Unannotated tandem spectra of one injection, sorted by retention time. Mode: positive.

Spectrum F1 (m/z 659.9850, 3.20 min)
m/z (Th),abundance
622.0242,8.2
361.2224,7.5
359.2077,15.3
358.1986,8.4
357.1953,23.4
355.2134,6.9
355.1764,9.8
345.2298,8.8
343.2156,40.1
343.1771,11.9
342.1978,24.0
341.2007,100.0
340.1844,14.9
339.1832,16.5

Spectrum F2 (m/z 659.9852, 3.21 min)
m/z (Th),abundance
622.0283,7.7
359.2119,13.0
358.1887,10.9
357.1960,25.0
355.2140,6.5
355.1805,6.0
345.2332,16.8
344.2143,11.1
343.2152,43.0
342.2005,23.9
341.1986,100.0
340.1815,8.6
339.1833,20.5
327.2211,10.0

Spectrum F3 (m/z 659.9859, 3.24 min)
m/z (Th),abundance
622.0366,10.7
602.0329,6.9
359.2106,12.6
358.1950,11.0
357.1957,29.0
355.1796,8.8
345.2264,6.5
344.2210,11.6
343.2135,24.3
343.1703,9.2
342.2030,18.5
341.1990,100.0
339.1815,18.5
327.2181,5.1

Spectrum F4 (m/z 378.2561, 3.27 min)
m/z (Th),abundance
339.1823,20.5
333.1964,70.7
301.1687,50.5
283.1562,31.9
273.1714,25.7
203.0878,67.4
191.0865,22.5
189.0715,20.8
177.0683,41.0
165.0689,100.0
163.0524,87.5
151.0522,38.7
149.0697,19.3
135.0564,17.2

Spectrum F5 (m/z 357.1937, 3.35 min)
m/z (Th),abundance
357.1949,100.0
355.2144,27.4
355.1820,44.9
347.2878,11.5
313.1963,6.8
297.1326,10.7
271.9254,6.0
206.9079,7.9
187.1295,8.6
143.0614,7.8
137.0705,7.1
121.0752,7.5
110.0315,7.1
98.9543,9.5

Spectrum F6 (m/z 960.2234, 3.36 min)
m/z (Th),abundance
645.0149,18.2
644.0114,100.0
357.1963,8.1
343.2173,20.3
342.2057,13.9
341.2006,59.4
340.1868,11.2
339.1838,44.4

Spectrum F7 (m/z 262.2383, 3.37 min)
m/z (Th),abundance
262.2383,100.0
161.1114,21.2
147.0932,16.3
133.0751,24.8
123.0889,8.6
121.0735,6.1
119.0581,19.1
109.0741,6.5
107.0556,23.5
105.0392,30.6
95.0542,19.2
93.0385,16.4
91.0207,7.7
81.0363,9.1

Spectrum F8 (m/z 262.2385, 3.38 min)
m/z (Th),abundance
262.2374,100.0
255.0732,7.0
161.1088,19.1
158.9068,8.1
147.0928,9.6
135.0921,15.3
133.0779,19.6
121.0738,23.4
119.0577,25.7
109.0715,23.6
107.0562,23.1
95.0544,13.1
93.0363,8.0
81.0364,20.1

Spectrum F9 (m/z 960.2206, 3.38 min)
m/z (Th),abundance
645.0120,13.9
644.0090,100.0
358.1987,10.5
357.1962,17.7
344.2154,6.3
343.2121,22.4
342.1988,16.8
341.2002,76.5
340.1869,9.0
339.1840,59.6

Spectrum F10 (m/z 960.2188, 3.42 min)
m/z (Th),abundance
646.0170,6.5
645.0130,14.6
644.0120,85.1
357.1936,12.5
343.2111,11.9
342.1999,20.9
341.1993,100.0
340.1842,9.4
339.1834,48.0

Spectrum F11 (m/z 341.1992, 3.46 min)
m/z (Th),abundance
341.1986,100.0
339.1800,20.9
161.1093,8.2
147.0924,16.3
145.0769,10.0
133.0771,12.9
131.0596,8.4
123.0876,11.3
121.0739,19.2
119.0579,18.9
109.0730,7.9
107.0564,29.8
105.0407,11.3
91.0209,7.8

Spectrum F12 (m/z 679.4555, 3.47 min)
m/z (Th),abundance
363.2351,5.8
362.2278,28.6
361.2254,100.0
360.2190,5.6
359.2066,19.3
358.1960,21.3
357.1964,39.3
355.1776,5.0
345.2251,8.0
343.2136,10.3
343.1805,4.8
342.2025,18.5
341.2009,53.9
339.1797,4.9

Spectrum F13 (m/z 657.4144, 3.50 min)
m/z (Th),abundance
357.1972,13.6
355.2179,5.9
355.1781,6.7
344.2175,4.7
343.2147,15.7
343.1782,5.2
342.2035,15.4
341.1989,100.0
340.1854,4.9
339.1837,22.2

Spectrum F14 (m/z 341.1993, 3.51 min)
m/z (Th),abundance
341.1981,100.0
339.1838,32.2
266.9743,6.7
220.8427,5.5
171.0946,8.3
169.0778,8.9
149.0710,5.8
147.0912,9.7
109.0711,12.2
107.0572,20.6
84.9322,6.4

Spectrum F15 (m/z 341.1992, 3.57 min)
m/z (Th),abundance
341.1993,100.0
339.1852,12.8
214.9359,4.6
206.0381,3.1
199.1249,4.8
185.1147,4.7
159.0943,3.5
157.0766,5.0
157.0275,3.6
143.0611,3.4
132.9021,3.2
119.0588,3.9
109.0678,3.3
93.0395,3.0

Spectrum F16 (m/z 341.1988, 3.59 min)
m/z (Th),abundance
341.1985,100.0
339.1823,20.3
309.1294,4.9
280.9255,4.9
232.9131,4.7
168.9768,5.4
159.0911,6.8
145.0774,6.6
145.0488,5.2
143.0625,7.0
131.0588,9.1
119.0244,6.6
109.0745,7.4

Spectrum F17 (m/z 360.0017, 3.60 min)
m/z (Th),abundance
358.1956,100.0
357.1924,100.0
341.1568,34.2
327.1829,29.2
313.1625,51.9
292.8893,25.0
252.9133,23.7
195.1002,29.0
175.0912,37.1
173.1115,25.5
163.0587,25.0
147.0941,21.6
133.0756,41.8
109.0736,29.2

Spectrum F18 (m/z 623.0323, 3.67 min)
m/z (Th),abundance
623.0315,100.0
558.0152,28.9
541.0063,10.9
540.0038,85.4
477.9853,33.0
475.9895,18.0
457.9809,5.0
455.9828,17.1
415.9658,12.3
413.9703,12.0
393.9636,17.9
351.9494,7.4
331.9432,9.5
289.9302,6.1

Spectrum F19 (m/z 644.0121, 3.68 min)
m/z (Th),abundance
644.0103,22.0
602.0236,14.9
582.0161,5.5
500.4795,6.3
344.2190,13.6
343.2142,30.4
342.2027,8.7
341.1990,100.0
339.1846,5.0
328.2221,8.6
327.2206,39.4
326.2102,8.9
325.2019,37.4
323.1928,10.2

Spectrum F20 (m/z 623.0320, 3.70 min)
m/z (Th),abundance
623.0323,100.0
558.0154,27.2
541.0073,9.9
540.0044,86.0
477.9852,32.3
475.9899,17.7
457.9796,5.0
455.9821,16.3
415.9669,12.2
413.9711,12.2
393.9637,19.4
351.9513,7.4
331.9446,9.4
289.9307,5.5

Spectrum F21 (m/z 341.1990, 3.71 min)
m/z (Th),abundance
341.1984,100.0
339.1820,24.6
283.1942,6.2
279.0829,6.2
240.2139,14.9
215.1236,6.6
213.1443,7.4
201.1442,5.9
169.0779,7.5
157.0805,6.9
133.0779,5.8
107.0570,5.7
95.0542,6.5
79.0218,7.4

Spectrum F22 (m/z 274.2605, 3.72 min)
m/z (Th),abundance
274.2603,100.0
256.2516,9.6
250.9216,2.1
230.2364,2.1
178.9150,2.6
176.9182,2.1
145.0783,2.7
144.0687,2.4
119.0590,2.8
106.0566,12.8
105.0397,4.6
102.0601,2.4
88.0445,5.8
84.9277,7.2

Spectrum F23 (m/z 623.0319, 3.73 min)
m/z (Th),abundance
623.0319,100.0
558.0148,28.1
541.0070,9.5
540.0038,87.1
477.9857,31.7
475.9893,18.6
457.9788,4.8
455.9834,18.5
415.9660,10.9
413.9714,11.5
393.9633,19.8
351.9506,6.5
331.9443,9.5
289.9309,6.6

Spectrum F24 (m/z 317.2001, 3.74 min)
m/z (Th),abundance
175.0898,45.4
173.1108,39.5
171.0965,54.6
159.0942,45.0
157.0773,61.0
147.0933,44.1
145.0762,75.4
143.0611,44.1
133.0742,73.5
131.0594,46.3
121.0732,45.1
119.0583,100.0
107.0561,43.2
105.0397,60.3

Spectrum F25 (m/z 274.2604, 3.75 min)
m/z (Th),abundance
274.2595,100.0
256.2502,12.9
212.9246,3.7
212.2173,4.4
159.0559,4.2
158.9041,6.4
133.0769,3.7
109.0340,3.2
106.0574,17.4
105.0386,5.0
102.0592,7.3
88.0409,4.4
84.9275,5.1
70.0318,8.3

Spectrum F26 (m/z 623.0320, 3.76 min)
m/z (Th),abundance
623.0319,100.0
558.0150,27.5
541.0058,8.4
540.0039,82.7
477.9854,33.9
475.9891,17.6
457.9804,5.4
455.9821,16.9
415.9655,11.2
413.9708,10.0
393.9632,18.4
351.9513,6.7
331.9427,8.9
289.9304,6.0

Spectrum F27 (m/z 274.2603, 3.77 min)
m/z (Th),abundance
274.2601,100.0
257.2534,5.5
256.2498,12.4
210.8987,2.2
176.9194,2.4
158.9046,3.6
143.0586,4.8
109.0720,2.3
106.0575,6.2
105.0418,2.7
102.0632,5.6
88.0415,5.4
84.9273,7.7
70.0299,3.4

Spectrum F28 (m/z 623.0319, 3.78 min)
m/z (Th),abundance
623.0317,100.0
558.0153,29.8
541.0061,10.3
540.0043,83.8
477.9854,31.5
475.9891,17.6
457.9798,5.5
455.9824,17.8
415.9660,11.4
413.9711,11.2
393.9639,18.7
351.9520,6.0
331.9440,10.8
289.9310,4.9

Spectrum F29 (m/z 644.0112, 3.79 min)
m/z (Th),abundance
644.0091,32.1
602.0198,21.9
518.4894,7.3
357.2001,4.7
343.2119,15.1
342.2024,20.4
341.1988,100.0
328.2189,4.7
327.2176,15.3
327.1841,8.8
326.2099,11.7
325.2059,19.9
325.1608,4.7
323.1823,5.0

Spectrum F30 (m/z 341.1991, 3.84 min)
m/z (Th),abundance
341.1987,100.0
339.1830,16.8
285.2015,3.0
232.9467,5.5
209.0303,3.1
189.1058,3.3
169.0804,3.6
161.1130,2.9
157.0762,3.1
149.0702,3.6
135.0555,2.8
133.0748,2.9
109.0731,3.4
81.0360,3.1

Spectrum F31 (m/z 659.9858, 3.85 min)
m/z (Th),abundance
359.2048,6.7
358.1980,5.1
357.1942,16.8
355.1736,4.1
345.2299,7.2
344.2145,6.7
343.2157,49.2
342.2018,19.6
341.1992,100.0
340.1883,5.7
339.1847,17.1
327.2156,4.3
327.1833,4.1
325.2036,8.9

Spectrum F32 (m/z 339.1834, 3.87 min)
m/z (Th),abundance
339.1819,100.0
261.1085,5.3
218.8975,5.7
206.9055,6.1
200.1364,5.8
148.0920,5.7
145.0774,14.2
141.0495,5.3
139.0882,6.1
135.0923,5.6
123.0514,7.7
119.0561,6.3
81.0384,7.3
79.0183,5.7

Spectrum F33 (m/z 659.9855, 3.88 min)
m/z (Th),abundance
622.0309,4.9
602.0283,5.4
401.2233,5.8
361.2256,7.2
358.1971,7.6
357.1927,15.0
345.2280,12.5
344.2101,7.0
343.2149,54.0
342.2027,12.5
341.1978,78.9
340.1851,49.7
339.1842,100.0
325.2018,5.2

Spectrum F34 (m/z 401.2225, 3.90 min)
m/z (Th),abundance
401.2227,100.0
399.2115,15.1
381.2006,3.5
343.2116,4.8
341.1990,25.1
339.1806,4.4
284.0362,3.1
247.9194,3.6
139.0552,2.6
135.0916,2.9
133.9440,4.6
131.9486,3.0
117.0495,2.6
115.9302,9.9

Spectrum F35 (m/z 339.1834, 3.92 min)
m/z (Th),abundance
339.1830,100.0
337.1713,13.6
337.1152,16.4
295.1541,12.3
265.0979,12.6
171.0957,13.6
151.0503,18.7
147.0901,19.6
147.0553,13.6
133.0738,16.7
121.0716,11.7
100.0451,28.7
93.0403,17.5
84.9268,12.1

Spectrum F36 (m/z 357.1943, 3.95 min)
m/z (Th),abundance
357.1938,100.0
355.1765,29.3
327.1853,13.9
325.1610,10.1
298.1410,7.7
257.1338,7.4
245.1350,7.1
191.0844,8.3
185.1132,9.0
178.9155,8.2
175.0914,6.4
161.1100,6.1
159.0911,10.0
119.0586,9.1

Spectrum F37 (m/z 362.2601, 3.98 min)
m/z (Th),abundance
362.2597,100.0
345.2513,8.2
344.2484,20.7
323.1849,7.1
303.2209,4.8
187.1276,4.4
171.0977,5.4
149.0732,4.3
147.0934,7.8
133.0736,9.8
123.0891,4.6
121.0749,8.9
119.0574,6.5
109.0359,4.4

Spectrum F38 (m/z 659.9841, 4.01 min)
m/z (Th),abundance
359.2111,7.2
357.1943,6.2
344.2216,6.9
343.2147,28.2
342.2037,35.2
341.2004,100.0
340.1879,7.6
339.1837,9.9

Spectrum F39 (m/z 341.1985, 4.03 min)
m/z (Th),abundance
341.1967,100.0
339.1824,28.7
163.0011,5.3
154.9822,6.5
95.0544,5.7

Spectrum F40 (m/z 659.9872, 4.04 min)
m/z (Th),abundance
360.2062,5.0
359.2092,11.3
357.1941,9.2
345.2271,5.7
344.2165,5.9
343.2148,45.5
342.2010,21.4
341.1991,100.0
339.1818,11.7
325.2061,5.2

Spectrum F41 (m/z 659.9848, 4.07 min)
m/z (Th),abundance
360.2141,7.2
359.2112,21.7
357.1954,7.0
345.2318,10.4
344.2182,8.4
343.2157,44.4
342.2046,23.5
341.1976,100.0
339.1819,13.5
327.2155,7.1
327.1814,8.8
326.2051,8.0
325.2037,24.8
323.1889,16.9

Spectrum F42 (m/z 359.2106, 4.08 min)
m/z (Th),abundance
359.2090,100.0
357.1954,54.2
341.2005,11.8
327.1856,14.6
325.1673,19.3
313.1660,34.3
273.1307,10.7
217.1023,10.0
149.0332,9.2
135.0530,10.7
133.0732,9.7
121.0722,10.3
119.0552,21.2
99.0164,10.3

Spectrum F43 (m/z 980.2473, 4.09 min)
m/z (Th),abundance
645.0123,11.7
644.0096,53.1
362.2314,7.0
361.2259,21.5
360.2144,15.5
359.2120,100.0
358.2014,4.3
357.1946,18.2
341.1991,7.1
340.1851,4.4
327.1801,4.9
325.2011,6.7
313.1653,6.6
243.1229,4.7

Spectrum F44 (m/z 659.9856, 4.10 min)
m/z (Th),abundance
359.2056,9.5
358.1944,5.9
357.1906,18.9
345.2289,9.8
344.2153,5.8
343.2167,45.7
342.2023,23.0
341.1995,100.0
341.1552,5.5
340.1933,8.6
339.1813,9.6
326.2098,5.3
325.2030,20.1
323.1861,12.2

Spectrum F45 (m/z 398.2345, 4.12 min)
m/z (Th),abundance
398.2364,100.0
359.2033,6.0
341.2012,18.5
339.1862,10.1
313.1675,10.0
287.9327,5.6
247.0415,5.5
206.9148,6.6
191.1223,5.4
168.9922,8.7
133.9425,12.5
123.0890,7.1
115.9307,5.6
109.0741,5.9

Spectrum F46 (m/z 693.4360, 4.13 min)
m/z (Th),abundance
375.2087,8.1
373.1996,6.6
361.2239,8.1
359.2112,16.3
358.1957,22.0
357.1953,100.0
355.2121,12.5
355.1791,15.2
341.1994,14.5
340.1883,12.3
339.1882,7.2
313.1580,8.0
161.0719,8.4
161.0343,7.8

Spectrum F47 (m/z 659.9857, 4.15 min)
m/z (Th),abundance
361.2254,5.1
359.2120,5.1
357.1946,10.9
355.1732,8.4
345.2358,6.0
345.1873,5.7
344.2176,10.8
343.2149,60.5
343.1803,7.5
342.2021,29.8
341.1993,100.0
340.1848,12.2
339.1847,16.2
313.1742,6.0

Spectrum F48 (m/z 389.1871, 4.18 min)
m/z (Th),abundance
389.1853,100.0
387.2016,14.2
371.1714,4.0
362.2076,4.1
359.1857,3.9
313.2040,4.0
293.1298,4.0
211.1299,4.9
185.1109,4.4
161.1084,4.0
159.0944,6.1
149.0024,4.2
119.0573,5.4
105.0422,4.8

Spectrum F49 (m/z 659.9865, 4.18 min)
m/z (Th),abundance
359.2115,12.3
358.1994,14.1
357.1961,45.2
355.1766,6.8
346.2361,9.3
344.2172,9.3
343.2151,74.0
342.2041,30.4
341.1991,100.0
340.1897,9.4
339.1836,15.3
325.2032,16.3
313.1648,13.5
161.0738,6.8

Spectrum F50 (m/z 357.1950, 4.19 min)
m/z (Th),abundance
357.1929,35.9
355.1752,14.5
339.1799,8.3
327.1818,10.7
325.1650,22.9
314.1685,10.3
313.1662,100.0
311.1507,13.4
257.1345,15.8
243.1194,6.6
187.0889,14.2
161.0326,7.4
149.0329,8.4
145.0365,7.3

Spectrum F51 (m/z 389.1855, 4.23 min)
m/z (Th),abundance
389.1895,100.0
387.2094,12.3
329.1640,6.1
313.8752,6.4
294.8914,7.4
247.9154,6.0
215.1679,5.1
185.1115,8.7
169.0287,5.6
165.0209,5.6
158.9742,5.7

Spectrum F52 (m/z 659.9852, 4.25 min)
m/z (Th),abundance
522.8249,4.8
494.4334,4.4
359.2069,5.1
357.1932,11.0
345.2229,5.2
344.2190,11.2
343.2152,66.5
342.2028,25.7
341.2003,100.0
340.1875,4.6
339.1810,18.3
328.2207,4.8
327.2160,4.8
325.2086,9.4

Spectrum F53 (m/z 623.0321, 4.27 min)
m/z (Th),abundance
623.0319,100.0
558.0151,26.8
541.0082,8.7
540.0042,74.3
477.9860,26.9
475.9887,16.0
457.9791,4.1
455.9821,14.8
415.9655,10.2
413.9713,9.7
393.9640,15.5
351.9512,6.6
331.9439,8.9
289.9301,4.8

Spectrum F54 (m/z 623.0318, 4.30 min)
m/z (Th),abundance
623.0316,100.0
558.0159,27.7
541.0061,9.2
540.0042,85.2
477.9854,29.7
475.9898,19.7
457.9807,5.9
455.9832,16.2
415.9655,9.8
413.9713,12.3
393.9641,18.3
351.9510,7.0
331.9439,9.2
289.9303,6.1

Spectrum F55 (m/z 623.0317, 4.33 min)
m/z (Th),abundance
623.0319,100.0
558.0155,28.3
541.0076,9.9
540.0042,84.5
477.9859,35.2
475.9895,18.5
457.9758,4.9
455.9848,15.5
415.9664,12.4
413.9701,12.8
393.9636,17.9
351.9523,7.2
331.9433,10.2
289.9311,6.4

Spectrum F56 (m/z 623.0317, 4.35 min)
m/z (Th),abundance
623.0316,100.0
558.0150,26.5
541.0071,10.0
540.0038,80.2
477.9861,33.0
475.9900,18.7
457.9792,5.4
455.9826,16.7
415.9669,11.6
413.9707,11.6
393.9635,18.7
351.9516,6.2
331.9431,10.8
289.9309,5.8

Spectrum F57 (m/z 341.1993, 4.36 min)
m/z (Th),abundance
341.1987,100.0
339.1841,19.7
243.1490,4.3
227.1597,4.4
206.9513,4.1
173.1105,6.3
166.0987,6.0
159.0921,6.6
157.0782,11.0
147.0947,4.3
144.9671,4.0
133.0746,4.8
123.0548,4.8
105.0395,5.9

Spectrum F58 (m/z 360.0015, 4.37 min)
m/z (Th),abundance
358.1985,41.8
357.1924,100.0
299.1862,57.5
253.1804,48.9
197.1142,42.8
183.0968,33.7
173.1098,32.6
169.0793,32.4
157.0769,32.1
155.0597,38.4
145.0745,42.1
133.0750,50.4
130.9763,33.7
107.0555,52.2

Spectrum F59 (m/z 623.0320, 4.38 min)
m/z (Th),abundance
623.0314,100.0
558.0150,28.6
541.0060,10.2
540.0042,83.5
477.9851,34.5
475.9892,19.3
457.9771,5.8
455.9820,17.0
415.9661,10.7
413.9708,12.0
393.9637,19.9
351.9511,6.9
331.9440,9.2
289.9308,6.8

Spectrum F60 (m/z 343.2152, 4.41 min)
m/z (Th),abundance
343.2150,100.0
341.1980,33.7
285.2065,4.3
185.1119,5.4
175.0897,5.0
171.0939,4.2
166.1016,12.4
157.0784,8.2
147.0552,4.4
145.0767,9.4
143.0573,4.4
133.0748,6.2
117.0398,5.9
107.0540,4.2

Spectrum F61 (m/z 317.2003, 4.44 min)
m/z (Th),abundance
197.1140,48.2
171.0950,52.1
161.0730,70.1
159.0944,67.1
157.0780,55.2
147.0912,55.3
145.0767,69.1
143.0611,50.0
133.0753,100.0
131.0582,52.8
119.0569,96.5
107.0559,63.7
105.0396,76.6
93.0380,52.1

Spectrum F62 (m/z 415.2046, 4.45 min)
m/z (Th),abundance
135.0544,19.6
120.0606,9.4
119.0574,100.0
107.0566,11.6
91.0233,6.2

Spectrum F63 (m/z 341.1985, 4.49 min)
m/z (Th),abundance
341.1988,100.0
339.1827,39.9
285.2096,7.7
250.9609,4.3
206.9084,4.2
197.0729,5.1
189.0749,4.4
183.0976,7.4
177.1410,4.5
161.1110,6.9
160.0916,4.3
135.0914,4.7
135.0541,4.2
117.0400,10.0

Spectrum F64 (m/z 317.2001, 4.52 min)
m/z (Th),abundance
173.1108,38.5
171.0962,32.8
161.0730,75.4
159.0944,38.2
157.0788,46.8
147.0562,37.7
145.0767,69.6
135.0905,39.3
133.0746,72.9
131.0589,58.7
119.0571,100.0
107.0556,51.2
105.0400,60.2
93.0398,36.0

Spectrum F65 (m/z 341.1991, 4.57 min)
m/z (Th),abundance
341.1975,100.0
339.1823,12.2
211.1239,6.0
197.1173,10.6
197.0285,5.8
188.8990,6.5
185.1117,7.5
181.9688,5.6
181.0343,5.8
173.1149,6.8
171.0924,8.0
145.0734,7.9
143.0594,9.7
105.0394,6.0

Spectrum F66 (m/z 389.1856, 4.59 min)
m/z (Th),abundance
389.1866,100.0
387.2414,15.9
387.2043,21.6
371.1754,13.2
341.1635,7.8
331.1447,5.1
323.1582,6.8
312.8948,7.1
294.8846,6.2
263.9739,5.3
211.1332,6.2
91.0195,5.3

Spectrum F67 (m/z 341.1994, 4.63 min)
m/z (Th),abundance
341.2001,100.0
339.1829,29.4
175.1277,9.6
161.1092,10.4
159.0929,11.8
157.0778,8.6
137.0363,17.0
133.0743,9.8
131.0558,9.0
129.0430,9.9
119.0604,11.0
115.9776,7.5
105.0413,7.8
93.0356,7.1

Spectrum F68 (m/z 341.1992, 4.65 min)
m/z (Th),abundance
341.1977,100.0
339.1786,8.6
281.1271,2.8
187.0086,3.4
157.0814,3.2
151.0892,3.4
145.0776,4.9
131.0589,4.2
123.0867,3.0
109.0730,5.7
107.0550,5.2
105.0394,3.3
93.0392,6.3
81.0371,3.2

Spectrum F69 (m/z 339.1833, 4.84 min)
m/z (Th),abundance
339.1832,100.0
311.1241,6.5
305.0168,6.8
197.1114,4.4
183.0926,5.1
157.0789,4.3
151.0532,4.8
135.0890,7.3
133.0768,8.0
123.0501,5.2
119.0523,5.3
117.0401,4.4
107.0574,4.5
95.0549,5.1

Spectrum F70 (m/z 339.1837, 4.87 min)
m/z (Th),abundance
339.1837,100.0
254.9213,8.2
201.1425,8.4
159.0957,8.5
157.0768,12.9
143.0591,11.3
133.0787,14.0
131.0591,16.9
123.0529,9.2
121.0780,8.7
119.0570,13.3
105.0396,8.8
93.0389,17.4
81.0365,11.2

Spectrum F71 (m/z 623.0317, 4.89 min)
m/z (Th),abundance
623.0320,100.0
558.0149,24.0
541.0078,9.4
540.0035,76.0
477.9849,29.2
475.9893,17.0
457.9784,4.6
455.9834,14.7
415.9664,8.8
413.9719,10.4
393.9637,19.3
351.9515,6.8
331.9437,8.0
289.9313,5.0

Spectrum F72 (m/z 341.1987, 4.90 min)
m/z (Th),abundance
341.1989,100.0
339.1849,8.3
315.1438,2.1
186.2035,1.9
171.0950,2.0
145.0749,2.8
135.0899,2.2
119.0587,2.0
113.0692,2.2
111.0505,1.9
109.0351,4.2
107.0554,2.0
105.0398,2.1
93.0396,3.2

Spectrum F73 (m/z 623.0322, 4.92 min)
m/z (Th),abundance
623.0316,100.0
558.0150,27.2
541.0054,10.9
540.0043,83.3
477.9855,34.3
475.9903,21.4
457.9814,4.9
455.9826,17.7
415.9660,11.9
413.9698,12.2
393.9637,17.4
351.9521,7.5
331.9438,10.1
289.9314,6.2

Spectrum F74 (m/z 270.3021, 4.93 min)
m/z (Th),abundance
270.3015,100.0
213.1431,1.4
187.2046,3.6
186.2015,32.5
184.1851,2.7
157.0774,1.3
131.0580,1.5
102.0974,2.9

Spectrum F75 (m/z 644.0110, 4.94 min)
m/z (Th),abundance
644.0151,10.7
520.5147,5.9
502.4987,5.9
500.4779,7.3
343.2113,6.7
341.1954,31.2
339.1810,7.3
328.2222,18.2
327.2187,100.0
326.2068,4.9
325.2020,13.9
280.2493,9.4
264.2512,6.9
262.2425,6.2

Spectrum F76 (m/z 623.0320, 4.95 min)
m/z (Th),abundance
623.0316,100.0
558.0148,28.8
541.0081,10.7
540.0049,85.4
477.9860,35.2
475.9904,17.1
457.9790,5.4
455.9827,18.0
415.9674,11.5
413.9704,11.5
393.9636,19.8
351.9502,7.5
331.9433,10.8
289.9303,6.6

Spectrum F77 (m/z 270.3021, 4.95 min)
m/z (Th),abundance
270.3016,100.0
199.1267,1.8
187.2037,4.7
186.2010,32.2
184.1839,2.1
171.0948,2.5
157.0784,2.8
143.0615,1.5
133.0742,2.0
107.0575,1.7
105.0405,1.4
102.0979,3.4

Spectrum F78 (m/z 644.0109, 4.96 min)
m/z (Th),abundance
644.0118,22.0
602.0211,8.5
520.5078,14.6
502.5010,8.7
501.4976,8.2
500.4798,14.1
343.2188,8.6
342.1994,10.4
341.1950,37.2
340.1813,12.1
339.1806,17.6
328.2249,25.0
327.2185,100.0
325.2014,26.3

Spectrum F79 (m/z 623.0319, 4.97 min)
m/z (Th),abundance
623.0323,100.0
558.0153,27.8
541.0067,10.3
540.0041,85.9
477.9856,31.0
475.9892,18.2
457.9788,5.2
455.9831,16.5
415.9672,11.1
413.9710,12.4
393.9633,18.7
351.9503,7.4
331.9441,10.1
289.9306,5.6

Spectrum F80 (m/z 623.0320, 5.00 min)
m/z (Th),abundance
623.0319,100.0
558.0158,25.7
541.0067,8.8
540.0039,75.0
477.9856,28.1
475.9894,18.1
457.9792,5.1
455.9817,14.7
415.9662,10.4
413.9712,11.3
393.9637,15.3
351.9507,6.5
331.9432,7.4
289.9305,5.7

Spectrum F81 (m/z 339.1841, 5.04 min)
m/z (Th),abundance
339.1848,100.0
308.9379,15.9
241.0646,17.0
185.1088,16.0
171.0943,20.4
154.9153,25.2
149.0697,16.7
145.0770,24.1
136.9073,13.5
133.0740,18.7
127.0901,16.7
121.0731,16.0
105.0386,13.7
94.0418,15.4

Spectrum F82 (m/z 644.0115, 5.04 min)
m/z (Th),abundance
644.0153,24.1
520.5044,16.9
519.4875,8.7
518.4925,16.5
502.4909,18.3
343.2139,9.8
342.2014,27.2
341.1976,100.0
339.1870,41.0
328.2262,12.5
327.2211,88.8
326.2074,19.9
325.2037,56.0
280.2483,11.8

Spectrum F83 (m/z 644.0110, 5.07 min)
m/z (Th),abundance
644.0114,8.0
520.5098,5.9
518.4900,4.3
502.4922,4.9
344.2207,14.0
343.2154,65.5
342.2014,15.1
341.1997,100.0
339.1839,18.1
328.2190,6.6
327.2195,27.9
325.2050,16.7
264.2538,5.4

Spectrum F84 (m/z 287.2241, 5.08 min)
m/z (Th),abundance
269.2128,57.7
199.1282,51.2
185.1128,49.8
159.0939,75.0
157.0784,58.6
147.0928,65.4
145.0768,57.8
135.0903,56.0
133.0754,97.9
121.0734,58.8
119.0581,100.0
107.0562,77.5
105.0402,83.6
93.0388,48.2

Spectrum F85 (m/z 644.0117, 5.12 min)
m/z (Th),abundance
644.0129,28.0
520.5049,17.7
518.4907,16.3
502.4993,19.4
343.2154,32.9
342.2022,12.9
341.1977,100.0
339.1820,54.5
328.2228,13.1
327.2199,60.6
325.2015,43.6
280.2513,13.6
264.2542,12.0
262.2348,14.8

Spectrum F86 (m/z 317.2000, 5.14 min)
m/z (Th),abundance
173.1096,53.1
161.0735,68.7
159.0939,47.1
157.0775,50.0
147.0933,58.8
145.0772,60.4
133.0754,97.9
131.0603,53.2
121.0729,43.3
119.0571,100.0
107.0566,81.3
105.0401,83.6
93.0382,55.1
81.0367,46.5

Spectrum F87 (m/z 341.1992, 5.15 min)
m/z (Th),abundance
341.1998,100.0
339.1792,26.8
299.1966,6.0
285.2145,6.4
201.1407,6.4
195.0880,5.5
165.0766,5.4
160.9003,7.1
142.0505,9.6
123.0516,6.9
119.0569,8.2
109.0349,8.1
107.0584,7.8
105.0388,6.9

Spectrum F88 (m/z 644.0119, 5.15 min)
m/z (Th),abundance
644.0119,40.7
520.5059,34.7
502.4973,22.3
500.4788,26.4
343.2157,41.8
341.1999,100.0
339.1837,62.1
328.2188,21.6
327.2178,86.1
326.2124,30.2
325.2030,85.0
323.1894,19.6
280.2484,19.1
264.2529,15.9

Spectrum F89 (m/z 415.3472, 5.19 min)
m/z (Th),abundance
415.3484,5.3
398.3205,8.0
397.3377,6.3
380.3112,12.2
379.3253,6.9
361.3133,6.9
158.0583,6.2
141.0408,4.8
133.0723,4.7
116.0425,34.1
115.0582,100.0
113.0423,6.1
97.0441,4.1
70.0295,20.8

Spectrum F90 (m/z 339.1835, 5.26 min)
m/z (Th),abundance
339.1805,100.0
337.1628,19.7
278.0458,16.5
252.9229,14.0
218.9033,14.2
190.1185,16.9
179.0679,14.0
175.1267,13.8
163.9555,18.1
145.0766,24.8
143.0586,21.9
137.1054,27.2
131.0583,15.9
121.0721,16.9

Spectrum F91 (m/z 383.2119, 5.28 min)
m/z (Th),abundance
383.2117,99.4
343.2027,4.6
342.2034,27.7
341.1998,100.0
323.1879,17.8
171.1007,4.4
145.0763,5.0
121.0711,4.0
109.0726,6.8
107.0593,4.2
105.0404,9.0

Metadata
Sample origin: Sarcophyton glaucum
Mass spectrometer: maXis
Preparation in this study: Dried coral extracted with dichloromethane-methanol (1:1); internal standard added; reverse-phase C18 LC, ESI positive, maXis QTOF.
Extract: dichloromethane-methanol (1:1)
Latitude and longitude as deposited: 7.31 N, 134.52 E
Genotype: clade F
Method: C18 reverse phase, ESI positive, maXis
Material: soft coral tissue, dried
Title: Sarcophyton coral samples from Palau
